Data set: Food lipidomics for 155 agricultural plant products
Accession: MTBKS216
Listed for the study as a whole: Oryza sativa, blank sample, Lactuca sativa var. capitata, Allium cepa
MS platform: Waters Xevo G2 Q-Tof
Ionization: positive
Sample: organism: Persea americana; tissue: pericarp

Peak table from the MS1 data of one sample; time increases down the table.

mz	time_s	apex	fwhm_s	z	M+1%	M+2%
893.5452	376	1.3e3	8	-	-	-
427.3837	376	7.4e2	19	-	-	-
872.8299	376	5.7e2	9	-	-	-
872.6934	378	1.1e3	9	-	-	-
680.6533	378	7.2e2	6	-	-	-
875.5148	378	6.1e2	5	-	-	-
872.7644	378	6.0e2	7	-	-	-
852.6703	378	5.9e2	12	-	-	-
1024.8228	378	5.7e2	12	-	-	-
854.6899	378	5.5e2	11	-	-	-
911.7372	379	2.0e3	11	-	-	-
853.6277	379	7.9e2	9	-	-	-
903.7338	380	1.1e3	12	-	-	-
188.9625	380	1.0e3	16	-	-	-
401.2925	380	9.3e2	11	-	-	-
836.7123	380	7.6e2	9	-	-	-
711.6670	380	7.4e2	6	-	-	-
821.6799	380	6.9e2	7	-	-	-
814.6606	380	5.1e2	13	-	-	-
688.6150	381	1.4e3	8	-	-	-
888.7381	381	6.7e2	8	-	-	-
840.6561	381	5.9e2	9	-	-	-
952.7715	381	5.3e2	4	-	-	-
279.1631	381	5.0e2	9	-	-	-
903.7742	382	5.1e2	8	-	-	-
867.7027	382	4.7e2	11	-	-	-
692.6165	384	1.3e3	7	-	-	-
931.7695	384	6.2e2	10	-	-	-
672.5914	384	5.5e2	7	-	-	-
830.6600	385	1.9e3	6	-	-	-
902.7440	385	1.4e3	12	-	-	-
906.7795	385	9.0e2	7	-	-	-
171.1372	385	4.6e2	13	-	-	-
909.7775	385	1.2e3	8	-	-	-
519.2885	385	6.4e2	4	-	-	-
449.3385	385	5.9e2	7	-	-	-
420.3233	386	1.5e3	8	1	24	-
570.5264	386	8.2e2	4	-	-	-
865.6740	386	7.9e2	10	-	-	-
571.5266	386	7.2e2	4	-	-	-
518.3055	386	4.9e2	6	-	-	-
714.6616	386	4.5e2	3	-	-	-
932.7844	387	1.1e3	7	-	-	-
450.3589	387	7.1e2	18	-	-	-
913.7634	387	6.2e2	8	-	-	-
933.8111	387	4.6e2	9	-	-	-
852.6993	387	4.4e2	7	-	-	-
907.7896	388	7.0e2	4	-	-	-
690.5028	388	6.6e2	6	-	-	-
992.8032	388	4.7e2	6	-	-	-
928.7603	389	1.6e3	9	1	80	-
887.7527	389	1.4e3	5	-	-	-
1035.7434	389	1.2e3	6	-	-	-
121.1281	389	6.0e2	6	-	-	-
931.7498	389	5.9e2	8	-	-	-
748.6151	389	1.4e3	8	-	-	-
427.3768	389	1.1e3	14	-	-	-
737.4757	389	4.9e2	3	-	-	-
392.2888	390	1.5e3	8	-	-	-
1024.8436	390	1.2e3	4	-	-	-
1032.7950	390	8.7e2	3	-	-	-
863.7403	390	8.5e2	7	-	-	-
898.7284	390	5.8e2	6	1	52	-
670.6102	390	4.8e2	7	-	-	-
712.6828	391	1.9e3	6	-	-	-
838.7478	391	5.8e2	6	-	-	-
650.6176	391	4.9e2	3	-	-	-
167.0334	391	4.3e2	5	-	-	-
934.7997	391	1.9e3	4	-	-	-
747.6089	391	1.4e3	8	-	-	-
889.7702	391	1.2e3	7	-	-	-
798.6380	391	1.1e3	5	1	67	-
708.6222	391	1.0e3	4	1	40	-
939.7536	391	7.4e2	5	1	65	-
946.7476	391	7.0e2	4	-	-	-
882.6956	391	6.3e2	4	-	-	-
785.6445	391	5.7e2	3	-	-	-
898.7128	391	5.1e2	5	-	-	-
910.7362	392	1.2e3	5	1	39	-
935.8159	392	9.6e2	5	-	-	-
787.6002	392	8.4e2	4	-	-	-
889.5001	392	7.9e2	2	-	-	-
872.4878	392	7.8e2	3	-	-	-
824.6973	392	4.9e2	6	-	-	-
668.6188	392	1.7e3	6	1	49	-
868.7898	392	1.2e3	7	-	-	-
708.6112	392	6.0e2	4	-	-	-
734.6660	392	5.7e2	4	-	-	-
825.6978	392	5.5e2	4	-	-	-
887.5034	392	4.8e2	5	-	-	-
649.6132	393	1.6e3	5	-	-	-
874.5202	393	1.5e3	5	1	35	-
749.6147	393	1.2e3	3	-	-	-
279.1592	393	6.9e2	5	-	-	-
796.6530	393	6.3e2	4	-	-	-
950.7679	393	6.1e2	3	-	-	-
450.3501	393	5.7e2	2	-	-	-
739.4975	393	4.8e2	4	-	-	-
884.8014	393	4.5e2	4	-	-	-
429.3695	393	4.3e2	5	-	-	-
934.8164	393	1.7e3	2	-	-	-
700.5982	393	4.4e2	3	-	-	-
399.3447	393	1.8e3	31	-	-	-
1061.7682	393	1.6e3	3	1	49	25
846.7168	393	9.5e2	4	-	-	-
519.2948	393	9.4e2	5	-	-	-
907.7952	393	7.0e2	2	-	-	-
880.7608	393	7.0e2	5	-	-	-
852.6848	393	6.7e2	4	-	-	-
421.3239	393	5.6e2	3	-	-	-
737.4890	393	4.4e2	2	-	-	-
552.4306	393	4.4e2	9	-	-	-
886.7485	394	2.6e3	10	-	-	-
121.1219	394	1.5e3	25	-	-	-
864.7437	394	1.2e3	3	-	-	-
142.9395	394	7.0e2	5	-	-	-
851.6772	394	5.2e2	4	-	-	-
936.7952	394	4.3e2	2	-	-	-
879.7467	394	2.4e3	7	-	-	-
888.7635	394	2.2e3	8	1	53	18
945.7594	394	1.4e3	5	-	-	-
874.7744	394	1.0e3	2	-	-	-
554.4501	394	4.7e2	3	-	-	-
749.6202	394	1.4e3	10	-	-	-
517.2967	394	8.1e2	14	-	-	-
834.2349	394	7.9e2	4	-	-	-
860.7208	394	5.7e2	2	-	-	-
862.7362	394	1.5e3	2	-	-	-
832.2415	394	1.0e3	3	-	-	-
111.0916	394	8.7e2	2	-	-	-
847.7120	394	8.2e2	1	-	-	-
914.7929	394	8.1e2	2	-	-	-
848.7592	394	6.4e2	2	-	-	-
835.7267	394	5.7e2	4	-	-	-
910.7611	394	5.1e2	2	-	-	-
694.6716	394	5.0e2	4	-	-	-
865.7637	395	1.4e3	7	-	-	-
915.7742	395	5.7e2	4	-	-	-
946.7578	395	8.5e2	1	-	-	-
427.3860	395	8.4e2	3	-	-	-
856.6565	395	7.6e2	3	-	-	-
889.7440	395	7.3e2	2	-	-	-
917.6947	395	6.8e2	2	-	-	-
900.7256	395	6.7e2	1	-	-	-
683.6096	395	5.2e2	1	-	-	-
433.3283	395	4.9e2	3	-	-	-
919.7454	395	4.7e2	4	-	-	-
920.7819	395	4.7e2	1	-	-	-
869.7968	395	5.4e2	1	-	-	-
883.7294	395	4.9e2	2	-	-	-
338.3365	395	4.5e2	5	-	-	-
142.9362	395	4.5e2	2	-	-	-
116.1075	395	4.4e2	12	-	-	-
188.9581	395	1.7e3	13	-	-	-
914.7757	395	1.4e3	4	-	-	-
553.4356	395	8.2e2	6	-	-	-
907.7297	395	7.0e2	6	-	-	-
838.7668	395	4.7e2	2	-	-	-
450.3578	395	4.4e2	1	-	-	-
873.5766	396	1.7e3	6	-	-	-
171.1449	396	8.9e2	2	-	-	-
934.7827	396	8.1e2	3	1	36	-
279.1593	396	7.9e2	1	-	-	-
413.2586	396	6.3e2	4	-	-	-
244.1933	396	6.2e2	2	-	-	-
552.4342	396	5.3e2	3	-	-	-
228.1956	396	2.2e3	11	1	13	-
149.9304	396	1.6e3	10	-	-	-
997.7688	396	8.0e2	2	1	26	-
832.7137	396	6.3e2	3	-	-	-
847.7335	396	5.9e2	1	-	-	-
911.7520	396	5.4e2	3	-	-	-
953.7921	396	5.4e2	2	-	-	-
384.3543	396	4.4e2	2	-	-	-
909.7187	396	1.2e3	9	-	-	-
399.3343	396	8.4e2	2	-	-	-
834.7182	396	7.3e2	2	1	50	-
400.3474	396	6.3e2	12	-	-	-
912.7527	397	2.3e3	5	1	90	-
856.6760	397	1.0e3	3	-	-	-
171.1486	397	8.8e2	5	-	-	-
111.0909	397	7.5e2	2	-	-	-
750.6327	397	6.9e2	3	-	-	-
875.5148	397	6.3e2	3	-	-	-
833.7331	397	5.8e2	3	-	-	-
441.2907	397	5.6e2	2	-	-	-
954.8084	397	5.3e2	2	-	-	-
164.9226	397	4.6e2	2	-	-	-
392.2807	397	1.6e3	2	-	-	-
129.1038	397	1.3e3	2	-	-	-
889.7842	397	7.6e2	3	-	-	-
866.7777	397	6.2e2	3	1	32	-
907.7178	397	4.5e2	2	-	-	-
420.3171	397	2.0e3	25	-	-	-
118.0859	397	1.3e3	10	-	-	-
743.6660	397	9.4e2	2	-	-	-
279.1548	397	9.0e2	2	-	-	-
554.4425	397	5.4e2	3	-	-	-
707.5872	397	5.1e2	2	-	-	-
747.5895	397	1.4e3	2	-	-	-
